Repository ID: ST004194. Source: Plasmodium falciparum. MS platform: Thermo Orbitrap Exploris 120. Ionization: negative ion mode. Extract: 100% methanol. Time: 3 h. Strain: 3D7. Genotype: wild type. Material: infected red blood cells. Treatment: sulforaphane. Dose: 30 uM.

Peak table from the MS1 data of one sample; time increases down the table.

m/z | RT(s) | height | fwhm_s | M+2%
329.249 | 162 | 5.2e5 | 30 | -
283.207 | 162 | 5.0e5 | 35 | -
687.521 | 162 | 2.4e5 | 41 | -
700.501 | 162 | 2.2e5 | 40 | -
564.536 | 162 | 2.2e5 | 50 | -
609.474 | 162 | 1.3e5 | 30 | -
508.474 | 162 | 1.0e5 | 44 | -
311.238 | 162 | 9.6e4 | 20 | -
281.257 | 162 | 9.1e4 | 18 | -
483.273 | 163 | 3.3e5 | 28 | -
295.228 | 163 | 2.5e5 | 42 | -
312.299 | 163 | 1.9e5 | 27 | -
311.223 | 163 | 1.2e5 | 44 | -
803.564 | 163 | 9.9e4 | 22 | -
285.222 | 164 | 6.4e5 | 44 | -
305.249 | 164 | 6.1e5 | 42 | -
659.490 | 164 | 3.9e5 | 34 | -
871.591 | 164 | 2.7e5 | 44 | -
213.186 | 164 | 2.1e5 | 26 | -
220.147 | 164 | 2.1e5 | 13 | -
512.308 | 164 | 1.8e5 | 24 | -
241.145 | 164 | 1.1e5 | 9 | -
209.155 | 164 | 9.8e4 | 27 | -
443.247 | 164 | 7.6e4 | 10 | -
309.170 | 165 | 4.5e5 | 23 | -
635.490 | 165 | 4.1e5 | 46 | -
267.233 | 165 | 3.4e5 | 36 | -
662.509 | 165 | 3.0e5 | 40 | -
195.139 | 165 | 1.8e5 | 20 | -
297.280 | 165 | 1.2e5 | 26 | -
225.186 | 165 | 1.0e5 | 25 | -
758.572 | 165 | 8.9e4 | 5 | -
88.061 | 165 | 7.1e4 | 38 | -
638.509 | 165 | 6.0e5 | 51 | -
832.571 | 165 | 2.6e5 | 54 | -
635.526 | 165 | 2.0e5 | 34 | -
790.523 | 165 | 1.5e5 | 32 | -
565.540 | 165 | 1.1e5 | 28 | -
688.524 | 165 | 9.9e4 | 34 | -
895.590 | 165 | 9.7e4 | 37 | -
